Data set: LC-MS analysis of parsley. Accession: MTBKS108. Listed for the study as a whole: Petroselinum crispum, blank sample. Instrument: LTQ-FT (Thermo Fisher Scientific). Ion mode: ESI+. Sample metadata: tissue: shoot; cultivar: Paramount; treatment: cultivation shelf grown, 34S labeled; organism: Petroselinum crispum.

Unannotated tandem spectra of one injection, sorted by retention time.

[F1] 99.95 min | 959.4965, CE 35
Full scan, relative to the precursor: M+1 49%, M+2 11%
• 471.3024 — 108
• 527.2804 — 136
• 795.5083 — 999
• 796.5503 — 510

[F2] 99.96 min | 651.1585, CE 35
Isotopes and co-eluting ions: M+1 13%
• 271.0769 — 999
• 433.1413 — 43
• 519.1485 — 644
• 565.2199 — 58

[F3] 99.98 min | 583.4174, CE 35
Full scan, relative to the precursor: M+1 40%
• 167.0838 — 118
• 201.1716 — 74
• 233.1960 — 123
• 259.1708 — 81
• 275.1915 — 70
• 311.3503 — 94
• 351.3758 — 183
• 363.3710 — 130
• 365.3116 — 75
• 375.2911 — 97
• 377.3011 — 438
• 429.2753 — 116
• 443.2885 — 146
• 485.3769 — 80
• 491.4366 — 249
• 547.4806 — 96
• 565.4517 — 999
• 566.5239 — 332

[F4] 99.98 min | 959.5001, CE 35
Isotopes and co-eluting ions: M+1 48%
• 471.2601 — 58
• 527.2582 — 47
• 795.4641 — 999
• 796.5516 — 436

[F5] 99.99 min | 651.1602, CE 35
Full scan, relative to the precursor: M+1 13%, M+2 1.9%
• 271.0962 — 999
• 433.2256 — 52
• 519.1676 — 595
• 565.1779 — 56
• 632.6392 — 41

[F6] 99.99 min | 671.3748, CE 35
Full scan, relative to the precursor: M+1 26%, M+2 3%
• 473.3539 — 100
• 507.3751 — 124
• 521.3740 — 72
• 555.3466 — 79
• 565.4392 — 377
• 579.3907 — 207
• 613.4625 — 999
• 653.4808 — 57

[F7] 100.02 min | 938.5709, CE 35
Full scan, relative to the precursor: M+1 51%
• 290.0735 — 52
• 309.2227 — 72
• 417.0724 — 120
• 418.3116 — 112
• 434.9984 — 71
• 471.4454 — 43
• 542.8629 — 62
• 683.5096 — 85
• 721.4764 — 78
• 772.6644 — 43
• 781.6137 — 40
• 867.5724 — 66
• 885.6202 — 139
• 903.5464 — 999
• 920.1651 — 100
• 921.0822 — 63

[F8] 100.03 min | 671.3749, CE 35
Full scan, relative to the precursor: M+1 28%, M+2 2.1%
• 473.4124 — 71
• 507.3442 — 130
• 521.4125 — 72
• 555.4921 — 52
• 565.3910 — 364
• 579.4666 — 203
• 613.3862 — 999

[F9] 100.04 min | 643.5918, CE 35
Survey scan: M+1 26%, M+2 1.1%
• 291.2737 — 53
• 334.2635 — 57
• 335.3945 — 211
• 372.1105 — 57
• 401.8061 — 61
• 423.5102 — 76
• 439.4752 — 69
• 479.3730 — 320
• 495.6509 — 53
• 567.3087 — 95
• 583.7261 — 54
• 585.4565 — 213
• 586.5955 — 53
• 596.8369 — 102
• 607.4775 — 278
• 612.8704 — 64
• 625.3146 — 999
• 626.1741 — 93

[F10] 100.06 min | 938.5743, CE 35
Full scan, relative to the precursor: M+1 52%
• 417.2416 — 90
• 418.2777 — 98
• 659.3484 — 75
• 739.5779 — 152
• 885.5342 — 55
• 903.5596 — 999
• 919.8659 — 68

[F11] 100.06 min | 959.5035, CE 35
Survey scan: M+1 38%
• 471.4417 — 43
• 527.3228 — 84
• 681.5493 — 52
• 795.5248 — 999

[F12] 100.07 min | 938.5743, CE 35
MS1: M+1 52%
• 471.4730 — 41
• 557.5620 — 49
• 575.5921 — 49
• 721.5177 — 44
• 739.4297 — 289
• 740.3315 — 41
• 885.1559 — 73
• 885.7562 — 72
• 903.4049 — 999
• 904.4622 — 213

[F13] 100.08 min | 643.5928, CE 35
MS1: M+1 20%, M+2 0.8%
• 355.1700 — 86
• 389.3556 — 80
• 423.1402 — 98
• 479.1595 — 167
• 485.2103 — 105
• 520.4797 — 143
• 551.6987 — 98
• 576.4126 — 80
• 595.7051 — 89
• 597.0617 — 107
• 597.9283 — 136
• 601.7407 — 128
• 607.3346 — 127
• 613.0822 — 118
• 615.1022 — 73
• 625.1293 — 999
• 625.7313 — 303
• 626.7535 — 86

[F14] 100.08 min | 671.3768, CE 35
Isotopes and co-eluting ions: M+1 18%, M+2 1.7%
• 473.3693 — 42
• 507.3601 — 131
• 521.4217 — 42
• 555.4449 — 58
• 565.3716 — 396
• 579.4052 — 184
• 613.3791 — 999
• 653.6130 — 43

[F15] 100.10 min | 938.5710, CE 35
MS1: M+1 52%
• 417.1215 — 161
• 557.4822 — 66
• 721.5778 — 87
• 739.3558 — 108
• 880.5270 — 55
• 885.7756 — 56
• 903.5449 — 999

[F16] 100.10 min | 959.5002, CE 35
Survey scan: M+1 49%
• 471.3387 — 144
• 527.3217 — 172
• 665.6319 — 44
• 681.6000 — 81
• 795.5438 — 999

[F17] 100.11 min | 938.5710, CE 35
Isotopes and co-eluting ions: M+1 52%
• 453.2921 — 46
• 471.4091 — 49
• 557.6025 — 70
• 575.5798 — 93
• 703.7076 — 89
• 721.4808 — 117
• 739.4527 — 304
• 885.5013 — 113
• 903.4276 — 999
• 904.4725 — 242

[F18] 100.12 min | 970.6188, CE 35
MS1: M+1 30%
• 591.4795 — 339
• 659.4677 — 150
• 677.6321 — 149
• 713.6035 — 523
• 732.6280 — 251
• 750.7372 — 200
• 788.7322 — 237
• 789.7078 — 356
• 806.5266 — 999
• 841.9800 — 154
• 914.4313 — 147
• 924.6100 — 197
• 935.5105 — 182
• 951.4305 — 235
• 952.6378 — 409

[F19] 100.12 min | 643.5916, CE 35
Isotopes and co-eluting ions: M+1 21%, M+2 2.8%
• 335.1788 — 230
• 335.8258 — 111
• 341.1290 — 100
• 349.2812 — 106
• 355.1187 — 163
• 372.2207 — 148
• 403.3320 — 100
• 471.5695 — 102
• 479.3926 — 510
• 555.5246 — 156
• 559.2896 — 147
• 580.4793 — 106
• 585.5100 — 94
• 596.7198 — 100
• 597.6576 — 268
• 607.2885 — 201
• 625.4661 — 999
• 626.5187 — 136

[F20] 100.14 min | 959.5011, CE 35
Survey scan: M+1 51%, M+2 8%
• 471.2681 — 160
• 527.3361 — 191
• 795.5439 — 999

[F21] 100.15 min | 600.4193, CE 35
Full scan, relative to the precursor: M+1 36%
• 207.1669 — 103
• 223.1522 — 185
• 225.0782 — 164
• 233.9991 — 230
• 285.3026 — 111
• 363.3317 — 320
• 415.3353 — 104
• 460.6939 — 125
• 542.6420 — 104
• 557.3423 — 205
• 558.2975 — 132
• 564.6434 — 128
• 565.5947 — 182
• 567.4725 — 157
• 572.8670 — 146
• 582.4774 — 498
• 583.5375 — 999
• 586.5872 — 102

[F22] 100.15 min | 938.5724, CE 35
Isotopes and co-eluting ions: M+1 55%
• 471.4730 — 65
• 557.4490 — 48
• 575.5123 — 55
• 703.6108 — 48
• 721.5612 — 97
• 739.4565 — 229
• 885.5697 — 138
• 903.4898 — 999
• 904.5070 — 89

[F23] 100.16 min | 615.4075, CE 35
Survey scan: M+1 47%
• 266.2955 — 80
• 275.2423 — 77
• 286.1453 — 90
• 287.2068 — 111
• 297.3242 — 62
• 323.2470 — 67
• 371.8160 — 70
• 390.4061 — 75
• 391.2107 — 71
• 429.9026 — 214
• 519.6155 — 106
• 556.5197 — 99
• 557.5958 — 210
• 558.4846 — 393
• 559.3583 — 378
• 598.4840 — 988
• 599.4847 — 999
• 600.3380 — 66

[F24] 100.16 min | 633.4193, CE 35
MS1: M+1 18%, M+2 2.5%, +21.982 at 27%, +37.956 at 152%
• 246.0721 — 126
• 309.9460 — 141
• 349.1851 — 126
• 399.3123 — 124
• 419.1839 — 89
• 424.9698 — 110
• 465.5278 — 209
• 507.4971 — 172
• 532.9683 — 119
• 535.2043 — 110
• 537.6733 — 220
• 559.2562 — 141
• 565.4162 — 118
• 577.1382 — 149
• 589.9711 — 95
• 592.1126 — 95
• 597.3736 — 164
• 615.3534 — 999

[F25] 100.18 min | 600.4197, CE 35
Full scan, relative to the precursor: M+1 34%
• 195.0381 — 170
• 209.1982 — 276
• 221.1663 — 167
• 233.1761 — 183
• 234.2252 — 174
• 299.1741 — 224
• 363.3013 — 409
• 377.2227 — 322
• 379.3440 — 175
• 417.4321 — 190
• 507.5690 — 199
• 539.5624 — 167
• 541.4047 — 257
• 557.3077 — 340
• 563.5244 — 221
• 581.5154 — 999
• 582.4850 — 896
• 585.5067 — 235

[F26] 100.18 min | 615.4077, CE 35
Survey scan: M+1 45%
• 209.0910 — 94
• 365.1971 — 83
• 367.9000 — 71
• 413.4774 — 70
• 429.4513 — 226
• 431.3729 — 206
• 447.3705 — 88
• 465.4921 — 67
• 507.7780 — 67
• 510.7274 — 108
• 516.1315 — 124
• 557.4421 — 166
• 558.5084 — 845
• 559.5388 — 404
• 581.5502 — 70
• 597.8104 — 128
• 598.5186 — 873
• 599.4932 — 999

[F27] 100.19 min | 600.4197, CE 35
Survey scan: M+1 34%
• 201.2141 — 109
• 221.0967 — 120
• 234.1673 — 156
• 251.2497 — 126
• 263.3217 — 120
• 363.3737 — 257
• 364.2081 — 129
• 379.3721 — 160
• 381.3010 — 112
• 429.3578 — 159
• 432.3353 — 135
• 465.3658 — 149
• 522.5186 — 122
• 558.5547 — 173
• 565.5190 — 145
• 582.5030 — 629
• 583.4724 — 999
• 586.5969 — 205

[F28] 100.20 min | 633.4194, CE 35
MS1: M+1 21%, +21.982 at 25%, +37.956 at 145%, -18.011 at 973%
• 337.2745 — 56
• 383.1674 — 57
• 391.1158 — 52
• 413.3337 — 57
• 416.3459 — 52
• 447.4986 — 52
• 465.1679 — 57
• 492.3520 — 48
• 503.2444 — 53
• 540.6926 — 103
• 541.7369 — 61
• 562.4461 — 162
• 587.6219 — 172
• 589.9484 — 69
• 592.0892 — 57
• 606.0010 — 48
• 614.6797 — 278
• 615.4647 — 999

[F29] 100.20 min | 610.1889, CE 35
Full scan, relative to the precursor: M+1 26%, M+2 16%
• 221.1232 — 50
• 267.0003 — 198
• 281.1415 — 110
• 355.1773 — 999
• 370.9977 — 50
• 531.4162 — 66
• 549.3657 — 193
• 550.3517 — 75
• 591.4631 — 71

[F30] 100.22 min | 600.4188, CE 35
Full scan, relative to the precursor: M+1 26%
• 197.1236 — 132
• 221.1842 — 162
• 234.2150 — 161
• 261.2590 — 176
• 265.3224 — 132
• 287.3429 — 144
• 363.3308 — 269
• 377.4548 — 209
• 431.3879 — 146
• 459.1570 — 145
• 507.4690 — 264
• 541.5468 — 203
• 557.3139 — 511
• 558.4709 — 139
• 563.5010 — 252
• 581.4725 — 725
• 582.4871 — 999
• 585.6422 — 287

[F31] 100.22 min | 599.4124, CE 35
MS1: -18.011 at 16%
• 221.1344 — 84
• 261.1512 — 82
• 273.2244 — 87
• 275.3094 — 76
• 287.2480 — 93
• 299.2722 — 110
• 364.3087 — 75
• 377.3976 — 229
• 391.4420 — 120
• 417.3517 — 111
• 431.3268 — 292
• 459.4128 — 178
• 499.2319 — 107
• 507.5256 — 182
• 540.5471 — 162
• 541.5627 — 159
• 563.4709 — 196
• 581.5445 — 999

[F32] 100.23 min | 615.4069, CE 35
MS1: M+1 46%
• 221.2000 — 66
• 265.1483 — 59
• 343.2332 — 74
• 355.4163 — 53
• 363.3163 — 82
• 364.7339 — 62
• 387.4188 — 83
• 425.4513 — 52
• 430.3505 — 72
• 444.8947 — 70
• 455.4240 — 50
• 457.3495 — 55
• 515.4269 — 58
• 525.4407 — 204
• 558.5699 — 638
• 559.5832 — 507
• 598.5711 — 468
• 599.5604 — 999

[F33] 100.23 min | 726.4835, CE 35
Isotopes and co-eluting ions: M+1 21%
• 511.4389 — 77
• 529.5479 — 999
• 561.5479 — 347
• 562.5709 — 137
• 673.4716 — 373
• 691.4075 — 112
• 707.5333 — 66

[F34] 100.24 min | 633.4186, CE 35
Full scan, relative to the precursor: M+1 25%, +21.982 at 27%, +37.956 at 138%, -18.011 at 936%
• 181.0479 — 132
• 249.3060 — 132
• 271.1487 — 230
• 329.0413 — 332
• 349.4178 — 161
• 395.1375 — 132
• 454.9673 — 171
• 464.2280 — 142
• 562.7244 — 151
• 564.5267 — 150
• 571.2394 — 114
• 587.3555 — 132
• 588.4808 — 171
• 597.3859 — 747
• 602.5386 — 208
• 614.7816 — 189
• 615.5651 — 999
• 616.4263 — 142

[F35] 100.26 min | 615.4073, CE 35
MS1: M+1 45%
• 221.1779 — 53
• 247.1249 — 56
• 261.2734 — 57
• 311.3517 — 43
• 377.4459 — 46
• 389.2597 — 66
• 429.3333 — 205
• 539.4999 — 45
• 557.5085 — 320
• 579.5486 — 44
• 596.8751 — 91
• 597.4963 — 999

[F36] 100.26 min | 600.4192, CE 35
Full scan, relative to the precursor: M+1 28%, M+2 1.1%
• 207.1002 — 122
• 223.1967 — 192
• 225.1418 — 124
• 289.1776 — 128
• 363.3121 — 248
• 377.4150 — 309
• 417.3571 — 243
• 459.3029 — 155
• 523.4081 — 166
• 539.5078 — 172
• 541.6270 — 158
• 542.6329 — 159
• 557.5473 — 128
• 564.5167 — 138
• 572.3901 — 169
• 581.6401 — 887
• 582.6690 — 999
• 585.4891 — 273

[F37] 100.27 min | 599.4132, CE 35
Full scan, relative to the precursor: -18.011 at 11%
• 209.2567 — 75
• 221.0883 — 108
• 247.2003 — 85
• 261.2267 — 91
• 285.2724 — 100
• 311.1183 — 111
• 347.3288 — 68
• 377.3538 — 129
• 389.3895 — 100
• 431.4713 — 217
• 443.4312 — 94
• 481.3102 — 73
• 507.4709 — 179
• 540.7228 — 92
• 541.4964 — 252
• 563.4465 — 136
• 580.8492 — 148
• 581.4848 — 999

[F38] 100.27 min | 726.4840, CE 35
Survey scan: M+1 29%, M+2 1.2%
• 511.5587 — 72
• 529.5438 — 999
• 561.5429 — 389
• 562.6354 — 113
• 585.4798 — 43
• 673.4394 — 488
• 691.3532 — 158
• 707.6987 — 49

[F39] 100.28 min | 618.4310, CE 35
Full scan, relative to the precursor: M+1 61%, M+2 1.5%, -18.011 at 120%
• 221.2384 — 73
• 277.3015 — 81
• 330.2051 — 68
• 337.3014 — 83
• 352.3120 — 899
• 374.2580 — 86
• 378.3945 — 241
• 389.4410 — 196
• 517.5740 — 75
• 525.4852 — 83
• 526.6040 — 284
• 538.6470 — 109
• 559.5031 — 105
• 560.3766 — 193
• 599.5886 — 655
• 600.4886 — 999
• 601.0949 — 159
• 603.6119 — 137

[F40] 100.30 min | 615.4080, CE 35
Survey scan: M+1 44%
• 261.2518 — 61
• 363.3089 — 42
• 377.2870 — 56
• 389.3702 — 49
• 429.3401 — 228
• 497.5068 — 45
• 557.4926 — 270
• 597.4352 — 999

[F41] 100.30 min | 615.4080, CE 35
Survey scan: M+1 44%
• 221.2787 — 81
• 245.1859 — 55
• 261.3212 — 83
• 285.2256 — 73
• 313.3311 — 72
• 363.0909 — 105
• 377.2359 — 45
• 389.4052 — 115
• 390.4324 — 44
• 419.3331 — 54
• 429.2996 — 263
• 430.4003 — 151
• 455.5139 — 46
• 557.4641 — 928
• 558.5412 — 630
• 574.7441 — 53
• 597.5263 — 999
• 598.6143 — 620

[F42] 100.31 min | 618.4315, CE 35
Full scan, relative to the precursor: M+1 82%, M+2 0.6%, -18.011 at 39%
• 221.2667 — 65
• 276.1514 — 67
• 309.2453 — 83
• 352.3478 — 999
• 365.3453 — 124
• 378.3101 — 166
• 389.3998 — 185
• 391.2464 — 95
• 524.8120 — 85
• 525.4669 — 241
• 526.4759 — 203
• 527.5093 — 68
• 538.4812 — 70
• 558.8401 — 69
• 581.9533 — 132
• 599.4942 — 587
• 600.5175 — 682
• 603.4658 — 191

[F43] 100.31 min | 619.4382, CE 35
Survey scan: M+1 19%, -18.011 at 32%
• 208.1782 — 172
• 221.1611 — 131
• 273.3171 — 138
• 352.3514 — 539
• 353.3733 — 412
• 365.2717 — 109
• 366.4282 — 144
• 375.3486 — 154
• 378.3137 — 147
• 389.2889 — 172
• 390.2121 — 121
• 391.4308 — 117
• 392.2153 — 207
• 538.5139 — 138
• 583.4187 — 190
• 600.6189 — 416
• 601.5452 — 999
• 604.6057 — 376

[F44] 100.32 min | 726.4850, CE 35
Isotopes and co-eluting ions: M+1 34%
• 511.3909 — 75
• 529.5460 — 999
• 561.5452 — 254
• 562.6164 — 79
• 673.5003 — 410
• 691.3212 — 134
• 707.5026 — 58

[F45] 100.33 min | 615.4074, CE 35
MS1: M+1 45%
• 221.1398 — 44
• 261.2313 — 52
• 299.1402 — 41
• 377.3289 — 53
• 389.4448 — 54
• 429.4414 — 188
• 497.4530 — 43
• 557.5443 — 323
• 597.4378 — 999

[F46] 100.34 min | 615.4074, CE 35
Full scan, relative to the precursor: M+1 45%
• 192.9031 — 64
• 221.0793 — 70
• 261.2914 — 89
• 311.1266 — 74
• 333.2696 — 41
• 363.3199 — 45
• 364.3679 — 102
• 377.2734 — 87
• 389.3754 — 70
• 429.4053 — 309
• 555.4774 — 116
• 557.4463 — 999
• 558.4974 — 630
• 573.2980 — 70
• 597.5049 — 906
• 598.4812 — 853

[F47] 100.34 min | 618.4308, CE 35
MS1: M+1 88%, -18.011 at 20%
• 181.1463 — 96
• 223.0145 — 113
• 225.1924 — 96
• 352.3806 — 878
• 365.4003 — 318
• 373.3226 — 115
• 389.3799 — 168
• 391.3855 — 304
• 525.4598 — 287
• 526.5677 — 469
• 538.4109 — 86
• 547.7552 — 117
• 558.4550 — 90
• 560.5751 — 96
• 582.7486 — 101
• 599.5085 — 937
• 600.5510 — 999
• 603.6114 — 378

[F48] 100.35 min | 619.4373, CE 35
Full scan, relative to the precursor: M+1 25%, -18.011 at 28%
• 197.0488 — 75
• 207.1839 — 115
• 352.3995 — 593
• 353.3766 — 259
• 365.2488 — 165
• 379.4577 — 107
• 389.3147 — 125
• 401.3631 — 81
• 445.2288 — 107
• 485.3458 — 101
• 491.3200 — 151
• 526.5364 — 139
• 527.5020 — 122
• 561.6032 — 108
• 583.6432 — 245
• 600.9125 — 862
• 601.6457 — 999
• 603.4733 — 141

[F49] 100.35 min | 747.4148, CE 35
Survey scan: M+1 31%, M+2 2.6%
• 257.1011 — 62
• 371.3096 — 65
• 423.4664 — 79
• 469.3660 — 454
• 535.3152 — 800
• 544.5054 — 74
• 547.2281 — 999
• 548.2918 — 244
• 585.8400 — 71
• 599.3809 — 75
• 611.9975 — 65
• 687.2465 — 73
• 688.7896 — 74
• 705.0378 — 70
• 710.7109 — 192
• 716.6337 — 91
• 728.5359 — 304
• 729.4595 — 586

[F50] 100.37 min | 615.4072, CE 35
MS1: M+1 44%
• 261.0524 — 65
• 364.3063 — 57
• 365.2850 — 61
• 377.2751 — 51
• 389.2253 — 42
• 429.4122 — 157
• 557.4634 — 700
• 558.5778 — 372
• 597.5013 — 999
• 598.5330 — 457

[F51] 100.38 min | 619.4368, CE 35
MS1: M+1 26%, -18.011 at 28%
• 221.0930 — 67
• 301.3064 — 72
• 317.1424 — 59
• 352.3524 — 229
• 353.2679 — 186
• 389.3128 — 136
• 391.4468 — 68
• 393.2664 — 136
• 420.4377 — 65
• 421.4850 — 77
• 491.1088 — 106
• 527.3309 — 107
• 538.7153 — 71
• 545.4571 — 72
• 561.5410 — 70
• 583.3824 — 194
• 600.7370 — 371
• 601.4891 — 999

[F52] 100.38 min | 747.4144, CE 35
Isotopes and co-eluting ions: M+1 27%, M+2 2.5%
• 469.2878 — 343
• 535.3662 — 596
• 547.2928 — 999
• 548.3448 — 195
• 561.3373 — 103
• 583.5886 — 121
• 585.5474 — 138
• 599.3085 — 165
• 617.2083 — 135
• 655.4730 — 220
• 661.5750 — 81
• 687.7175 — 75
• 693.4991 — 83
• 701.4609 — 81
• 703.6088 — 95
• 711.3192 — 148
• 728.6096 — 384
• 729.4708 — 368

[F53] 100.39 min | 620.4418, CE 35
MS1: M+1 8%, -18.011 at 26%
• 205.0236 — 92
• 218.0493 — 98
• 221.1771 — 86
• 310.3777 — 91
• 317.2696 — 85
• 352.2749 — 105
• 353.4084 — 204
• 364.2475 — 105
• 367.6837 — 111
• 368.3223 — 92
• 369.3827 — 105
• 414.1407 — 112
• 490.5443 — 152
• 491.9655 — 233
• 536.6104 — 92
• 574.6143 — 151
• 601.6279 — 928
• 602.4490 — 999

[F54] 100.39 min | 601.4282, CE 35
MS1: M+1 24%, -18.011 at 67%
• 197.0028 — 59
• 209.2537 — 50
• 221.1849 — 142
• 258.9392 — 59
• 261.2812 — 97
• 275.1567 — 46
• 299.2589 — 46
• 337.0703 — 70
• 393.3312 — 65
• 417.3398 — 87
• 421.4199 — 75
• 491.5925 — 72
• 509.4106 — 224
• 520.5911 — 42
• 558.2875 — 62
• 565.3515 — 166
• 582.6737 — 336
• 583.5139 — 999

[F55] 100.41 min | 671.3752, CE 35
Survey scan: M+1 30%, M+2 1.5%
• 473.3640 — 59
• 507.4108 — 105
• 521.3826 — 59
• 555.4283 — 72
• 565.4286 — 409
• 579.4363 — 199
• 613.4577 — 999

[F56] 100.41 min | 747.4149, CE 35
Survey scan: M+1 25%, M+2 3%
• 311.1332 — 60
• 351.3646 — 63
• 459.3930 — 126
• 469.3292 — 521
• 503.4542 — 134
• 535.3257 — 613
• 547.2693 — 999
• 548.3077 — 58
• 584.6264 — 130
• 585.6299 — 130
• 599.4417 — 128
• 617.0626 — 173
• 631.6384 — 93
• 691.4602 — 93
• 711.5557 — 58
• 728.5349 — 266
• 729.4931 — 456
• 730.3909 — 61

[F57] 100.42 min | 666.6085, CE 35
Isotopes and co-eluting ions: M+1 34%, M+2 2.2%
• 213.1642 — 199
• 253.1608 — 149
• 271.3347 — 145
• 281.3493 — 133
• 348.6573 — 145
• 350.4034 — 170
• 357.4424 — 283
• 366.4316 — 133
• 371.2642 — 208
• 386.3868 — 281
• 476.8533 — 133
• 545.1575 — 170
• 555.5173 — 146
• 563.7597 — 183
• 624.6537 — 288
• 630.7980 — 205
• 648.3133 — 999
• 649.5114 — 628

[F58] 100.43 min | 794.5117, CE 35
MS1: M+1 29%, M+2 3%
• 347.2723 — 48
• 365.4005 — 58
• 394.8733 — 70
• 403.4427 — 75
• 591.8687 — 82
• 597.5049 — 999
• 614.8373 — 126
• 615.4883 — 77
• 617.5322 — 62
• 648.6600 — 43
• 649.5167 — 75
• 656.4555 — 52
• 731.6095 — 51
• 750.8705 — 74
• 759.3963 — 188
• 775.6237 — 258
• 776.5860 — 364
• 777.5806 — 46

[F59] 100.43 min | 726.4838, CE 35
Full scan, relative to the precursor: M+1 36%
• 511.5449 — 54
• 529.5669 — 999
• 547.4138 — 49
• 673.5162 — 579
• 691.5468 — 140

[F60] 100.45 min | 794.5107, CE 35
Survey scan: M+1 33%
• 307.3077 — 94
• 369.2397 — 54
• 463.0382 — 50
• 487.1483 — 57
• 570.2719 — 57
• 574.4498 — 53
• 579.4482 — 149
• 597.4020 — 999
• 615.2816 — 517
• 637.5311 — 69
• 696.7073 — 48
• 714.7282 — 47
• 735.7209 — 50
• 749.1061 — 52
• 759.2139 — 274
• 775.5229 — 124
• 776.4197 — 394
• 777.2949 — 79
